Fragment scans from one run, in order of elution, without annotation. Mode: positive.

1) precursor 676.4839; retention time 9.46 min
(602.3641, 5) (523.3765, 7) (407.2959, 13) (349.2589, 25) (292.2239, 5) (291.2206, 16) (289.2427, 5) (280.2674, 7) (233.1766, 51) (231.2000, 15) (231.1604, 15) (176.1372, 8) (175.1335, 70) (174.1567, 20) (173.1545, 100) (159.1359, 5) (117.0924, 81) (115.1117, 86) (115.0748, 12) (101.1198, 6) (101.0988, 8) (99.0799, 6)

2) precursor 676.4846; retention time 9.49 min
(581.4315, 5) (466.3468, 5) (407.3030, 8) (349.2576, 12) (292.2200, 5) (291.2153, 12) (280.2630, 6) (234.1729, 5) (233.1745, 30) (231.1944, 11) (176.1363, 5) (175.1321, 61) (174.1553, 9) (173.1532, 100) (159.1389, 7) (118.0932, 12) (117.1130, 7) (117.0907, 76) (116.1167, 5) (115.1116, 52) (115.0772, 12) (101.0957, 7)

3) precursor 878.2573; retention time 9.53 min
(853.3680, 81) (817.2238, 91) (795.5325, 62) (779.3861, 60) (763.4254, 70) (654.4640, 71) (639.1594, 81) (519.1296, 75) (455.1638, 75) (448.6658, 74) (447.0543, 57) (445.1168, 70) (432.0936, 60) (429.0840, 79) (417.2445, 59) (393.2855, 90) (355.0621, 56) (351.8400, 53) (287.8562, 95) (215.1624, 100) (213.1054, 74) (206.1321, 97)

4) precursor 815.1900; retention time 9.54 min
(813.6266, 8) (698.4944, 10) (697.9877, 11) (577.1248, 15) (504.1208, 10) (503.1086, 17) (429.0880, 18) (417.0308, 8) (415.0290, 14) (359.0279, 10) (357.0666, 20) (356.0761, 29) (355.0703, 100) (342.0157, 9) (325.0038, 8) (301.0576, 16) (299.0592, 26) (283.0464, 13) (281.0510, 36) (239.0936, 17) (222.0856, 7) (221.0841, 11)

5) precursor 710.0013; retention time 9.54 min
(708.5007, 41) (707.5241, 43) (647.9148, 49) (639.7830, 38) (591.4691, 31) (583.8311, 32) (538.9527, 43) (486.3412, 35) (480.3140, 42) (443.3014, 31) (431.1035, 37) (411.0227, 32) (403.2873, 34) (397.3914, 30) (389.2610, 29) (314.0725, 48) (291.2182, 41) (241.2054, 44) (220.8237, 29) (175.1273, 65) (173.1519, 90) (117.0913, 100)

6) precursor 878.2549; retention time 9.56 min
(876.6637, 68) (876.2493, 67) (874.1758, 56) (831.2834, 70) (810.8668, 55) (794.1459, 61) (767.5414, 56) (685.5392, 61) (662.4799, 51) (639.4611, 55) (581.4761, 63) (487.2458, 71) (320.0167, 100) (309.2730, 81) (299.2359, 49) (285.0096, 64) (262.1247, 69) (259.0482, 69) (243.8497, 71) (234.1805, 47) (215.1642, 64) (175.1374, 96)

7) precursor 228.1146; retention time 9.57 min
(209.1899, 98) (185.9906, 50) (163.9640, 100) (155.9743, 87) (145.9555, 76) (135.1142, 72)

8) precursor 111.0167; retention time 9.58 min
(83.9958, 100)

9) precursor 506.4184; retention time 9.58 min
(473.1620, 10) (469.3743, 12) (467.9834, 5) (467.1842, 15) (462.1419, 15) (447.3914, 13) (373.8224, 15) (338.9708, 8) (331.7835, 19) (266.1006, 12) (265.1933, 33) (264.0494, 16) (184.2136, 25) (183.2106, 100) (127.1511, 49) (113.1303, 41) (97.0922, 24)

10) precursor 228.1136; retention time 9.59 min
(211.1211, 68) (209.1909, 85) (209.1647, 71) (200.9678, 94) (186.9792, 60) (153.1163, 60) (146.9630, 54) (145.9531, 100) (101.9612, 56)

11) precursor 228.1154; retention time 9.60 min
(212.1274, 67) (186.9818, 29) (185.9863, 51) (184.9799, 52) (168.9765, 47) (164.9661, 17) (159.0683, 100) (155.1235, 37)

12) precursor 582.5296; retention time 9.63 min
(580.4017, 48) (565.5607, 65) (564.5397, 98) (557.0550, 46) (546.5197, 54) (543.2888, 37) (538.5430, 63) (524.5930, 35) (503.9546, 47) (430.1262, 35) (399.0551, 62) (373.3065, 40) (336.2840, 37) (318.3009, 61) (300.2973, 40) (282.2875, 63) (280.2695, 42) (279.2310, 47) (264.2658, 100) (256.1198, 40) (253.2753, 37) (228.1184, 82)

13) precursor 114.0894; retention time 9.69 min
(114.0903, 100) (94.0017, 19) (93.9587, 13)

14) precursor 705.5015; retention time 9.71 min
(689.5845, 13) (619.0305, 10) (465.3382, 12) (407.3010, 27) (358.0766, 11) (349.2607, 24) (291.2137, 24) (284.2705, 12) (283.2602, 47) (255.2502, 12) (233.1737, 72) (231.1909, 12) (227.2076, 18) (175.1305, 38) (174.1615, 16) (173.1515, 100) (158.1231, 10) (118.0945, 20) (117.0902, 53) (115.1101, 82) (115.0743, 15) (101.0968, 16)

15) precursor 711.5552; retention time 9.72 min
(709.5937, 18) (544.4248, 16) (538.4431, 22) (463.3685, 30) (356.7826, 16) (347.2823, 18) (298.7363, 23) (289.2354, 20) (283.1672, 18) (253.2625, 19) (250.2014, 24) (243.1773, 24) (233.1674, 29) (231.1962, 50) (193.1416, 16) (175.1364, 17) (173.1516, 44) (163.9411, 18) (117.0917, 18) (115.1121, 100) (102.0731, 17) (76.0763, 20)

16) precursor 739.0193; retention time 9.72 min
(737.0813, 49) (736.6555, 26) (736.5509, 60) (736.4916, 35) (735.9933, 33) (718.5234, 19) (583.8358, 31) (438.7834, 25) (423.3357, 19) (414.0288, 17) (359.2617, 22) (313.1964, 17) (287.1501, 23) (286.7426, 17) (274.1964, 17) (269.7185, 19) (257.2397, 19) (231.1966, 18) (191.0252, 17) (173.1801, 17) (173.1503, 100) (115.1115, 82)

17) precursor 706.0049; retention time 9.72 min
(702.9059, 13) (624.0104, 16) (541.4048, 14) (407.3007, 27) (349.2805, 14) (349.2507, 15) (291.2168, 19) (285.2629, 13) (283.2616, 55) (233.1759, 29) (231.2021, 16) (228.1168, 13) (226.9321, 12) (226.1623, 13) (175.1340, 100) (173.1546, 63) (173.1154, 13) (161.9929, 12) (159.1365, 29) (117.0865, 71) (115.1139, 68) (115.0967, 12)

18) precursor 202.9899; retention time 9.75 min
(197.9821, 30) (186.1149, 49) (176.1386, 12) (162.9660, 53) (162.9406, 49) (161.9706, 100) (160.9695, 44) (160.9522, 50) (156.9921, 88) (153.9404, 42) (151.9866, 38) (141.9937, 41) (133.9724, 42) (126.9658, 30) (92.0747, 53)

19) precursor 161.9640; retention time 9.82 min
(159.8446, 86) (159.0047, 100) (151.9379, 60)

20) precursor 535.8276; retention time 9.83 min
(489.8025, 96) (472.8105, 21) (471.7918, 100) (453.7858, 33) (426.8078, 27) (409.4966, 19) (408.7855, 29) (381.8024, 26) (379.7875, 24) (363.7888, 93) (336.7979, 22) (326.3041, 20) (318.7944, 89) (283.9499, 19) (283.2829, 54) (282.2787, 42) (274.7985, 71) (273.7894, 22) (268.1191, 20) (217.8845, 18) (207.0393, 25) (206.8846, 20)

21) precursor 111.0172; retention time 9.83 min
(111.0166, 100) (101.9507, 22) (88.0041, 50) (79.9962, 29)

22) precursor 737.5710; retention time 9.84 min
(722.7057, 39) (720.0924, 37) (698.0422, 38) (681.8633, 41) (624.5665, 38) (569.3793, 100) (564.4303, 38) (522.3602, 43) (463.3711, 57) (349.2669, 41) (348.3604, 42) (342.0362, 60) (311.2876, 36) (288.0315, 42) (215.1581, 47) (175.1290, 44) (157.1249, 65) (117.9622, 42) (117.0904, 83) (116.1242, 55) (115.1044, 48) (99.0793, 51)

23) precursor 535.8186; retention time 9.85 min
(512.8226, 44) (497.1834, 28) (490.8020, 29) (489.8014, 80) (487.8073, 41) (471.8357, 39) (471.7990, 85) (469.8065, 34) (453.7801, 100) (408.7819, 76) (406.7898, 42) (363.7968, 51) (319.7991, 32) (318.7924, 60) (311.1924, 29) (289.7955, 44) (282.2835, 54) (281.2983, 72) (274.7999, 59) (217.8043, 35) (216.8253, 32) (172.8596, 27)

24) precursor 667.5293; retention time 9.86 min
(665.5995, 46) (648.6314, 100) (637.4089, 22) (603.3875, 29) (516.6913, 21) (488.9554, 27) (468.1920, 21) (467.1774, 21) (431.0807, 22) (380.8904, 28) (356.2030, 22) (311.2882, 44) (309.2739, 19) (284.2636, 22) (283.2530, 29) (280.2687, 26) (264.2385, 26) (223.0503, 37) (221.0860, 38) (206.8960, 20) (149.9831, 18) (140.0700, 22)

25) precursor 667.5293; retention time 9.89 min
(665.5801, 44) (652.5225, 44) (630.6149, 46) (620.6235, 48) (604.9570, 62) (550.7406, 55) (536.3718, 52) (499.9481, 46) (492.9445, 46) (484.3509, 70) (460.2052, 54) (441.3874, 46) (341.9765, 77) (309.2887, 46) (305.2046, 46) (300.2971, 53) (297.9933, 81) (285.2793, 68) (264.2632, 49) (233.1702, 48) (228.1224, 100) (147.0496, 50)

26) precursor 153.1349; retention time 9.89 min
(133.9296, 100) (115.9651, 85) (112.0863, 83) (111.0625, 26) (110.0701, 99)

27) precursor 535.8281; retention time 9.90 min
(520.5169, 21) (512.8274, 38) (507.8170, 20) (489.8436, 29) (489.8097, 89) (473.9651, 20) (471.7935, 100) (469.8038, 26) (466.3205, 28) (453.7852, 64) (408.8000, 50) (363.7931, 40) (336.8079, 27) (319.7995, 38) (318.7949, 99) (290.8170, 24) (282.2758, 57) (274.8001, 21) (273.7971, 29) (252.0461, 24) (215.7958, 20) (172.8599, 23)

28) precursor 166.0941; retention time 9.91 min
(166.0968, 100) (148.0502, 7) (124.1560, 2) (124.0864, 32)

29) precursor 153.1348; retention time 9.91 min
(153.1365, 100) (136.0858, 8) (133.9305, 5) (124.0826, 10) (110.0842, 12) (110.0438, 8) (109.0972, 8)

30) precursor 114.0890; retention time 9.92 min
(114.1326, 4) (114.0916, 100) (113.4915, 5) (113.0751, 40)

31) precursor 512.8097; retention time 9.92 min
(510.5791, 23) (489.8020, 35) (487.8140, 37) (476.4082, 33) (442.6640, 38) (428.7403, 40) (418.1102, 30) (381.3153, 36) (363.7809, 51) (348.7604, 24) (335.2273, 31) (324.1631, 29) (318.7948, 53) (314.7731, 38) (293.1387, 30) (229.1219, 56) (228.1221, 100) (228.1005, 53) (226.0377, 46) (202.1373, 31) (190.9060, 42) (162.0606, 31)

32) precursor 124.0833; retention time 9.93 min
(124.0865, 100) (97.0765, 1)

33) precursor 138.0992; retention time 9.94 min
(138.1024, 100) (109.0740, 6) (97.0792, 8)

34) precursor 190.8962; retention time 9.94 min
(190.8950, 49) (188.1058, 95) (175.0811, 49) (174.1019, 47) (162.1016, 48) (146.0932, 85) (146.0706, 66) (131.0798, 77) (105.0727, 100)

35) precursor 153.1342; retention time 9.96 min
(153.1381, 100) (131.9485, 4) (116.0525, 3) (84.9503, 1)

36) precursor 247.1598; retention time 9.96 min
(231.1378, 8) (230.1651, 4) (214.8881, 3) (206.1000, 5) (189.1120, 7) (165.1206, 9) (152.1064, 3) (148.0891, 6) (125.0890, 9) (124.0856, 100)

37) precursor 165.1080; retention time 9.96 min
(153.9546, 21) (148.9748, 25) (148.0874, 27) (147.0889, 40) (143.9986, 44) (142.9781, 22) (142.9633, 29) (141.9576, 37) (138.9778, 17) (135.9711, 64) (126.9659, 22) (124.1041, 47) (124.0869, 100) (115.9615, 27) (109.0784, 41)

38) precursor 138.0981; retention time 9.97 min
(126.9705, 31) (118.9628, 31) (116.9732, 100) (115.9651, 37) (115.9565, 44) (109.9568, 7) (100.9412, 42) (98.9606, 23) (97.9497, 22) (96.9355, 43) (95.9718, 32) (79.0525, 37)

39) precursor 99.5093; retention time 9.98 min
(98.0039, 59) (97.0098, 82) (93.0163, 20) (92.9480, 45) (91.9906, 17) (91.0052, 23) (89.0009, 60) (88.0034, 100) (87.0037, 63) (84.9951, 37) (84.9106, 18) (83.9970, 76) (78.9980, 49) (75.9451, 18) (74.9385, 29)

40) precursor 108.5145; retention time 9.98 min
(100.1246, 12) (99.0138, 70) (98.0162, 35) (97.9569, 39) (89.0108, 59) (87.0034, 100) (86.0053, 42) (81.9335, 15)

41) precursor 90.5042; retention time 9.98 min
(88.9994, 15) (88.1181, 5) (88.0035, 100) (87.0034, 67) (82.9477, 5) (79.9949, 15) (78.9961, 14) (78.0022, 39)

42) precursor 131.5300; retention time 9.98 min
(128.9682, 20) (126.9602, 19) (124.9609, 14) (120.9650, 12) (119.8640, 8) (119.0250, 24) (116.9728, 34) (115.9627, 43) (114.9628, 13) (113.9930, 33) (113.9610, 45) (112.0169, 100) (111.0190, 50) (110.0208, 25) (108.9595, 19) (103.9560, 11) (100.0133, 27) (91.9018, 17) (90.9054, 22) (90.0468, 15) (83.9978, 24) (78.9985, 29)

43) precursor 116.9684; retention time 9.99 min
(116.9711, 100) (96.9464, 18) (85.9438, 19) (74.9384, 18)

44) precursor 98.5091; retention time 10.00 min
(97.0082, 21) (92.9460, 7) (90.0072, 24) (89.9615, 9) (88.0039, 45) (87.0040, 100) (86.0076, 17) (83.9982, 10) (81.9405, 11) (78.9978, 7) (77.9976, 38)

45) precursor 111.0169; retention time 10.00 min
(111.0205, 82) (109.0182, 10) (108.0213, 4) (107.0152, 5) (100.0125, 17) (99.0133, 100) (98.9592, 4) (98.0000, 4) (97.0075, 4) (96.9274, 4) (96.0091, 12) (92.9035, 5) (90.0077, 7) (88.0069, 11) (87.0036, 95) (82.9964, 8) (79.0168, 8) (77.9983, 31)

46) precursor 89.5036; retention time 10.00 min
(87.0042, 100) (82.9954, 8) (78.9983, 4) (77.9979, 17)

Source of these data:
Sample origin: Homo sapiens
Acquired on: maXis
Study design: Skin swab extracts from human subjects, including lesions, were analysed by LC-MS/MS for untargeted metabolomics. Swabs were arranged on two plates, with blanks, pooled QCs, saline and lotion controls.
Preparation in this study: Skin swab extracts analysed by LC-MS/MS on a maXis qTOF instrument.
Sample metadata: material: skin swab extract
Data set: skin swabs
Tags: skin swabs, lesions
Accession: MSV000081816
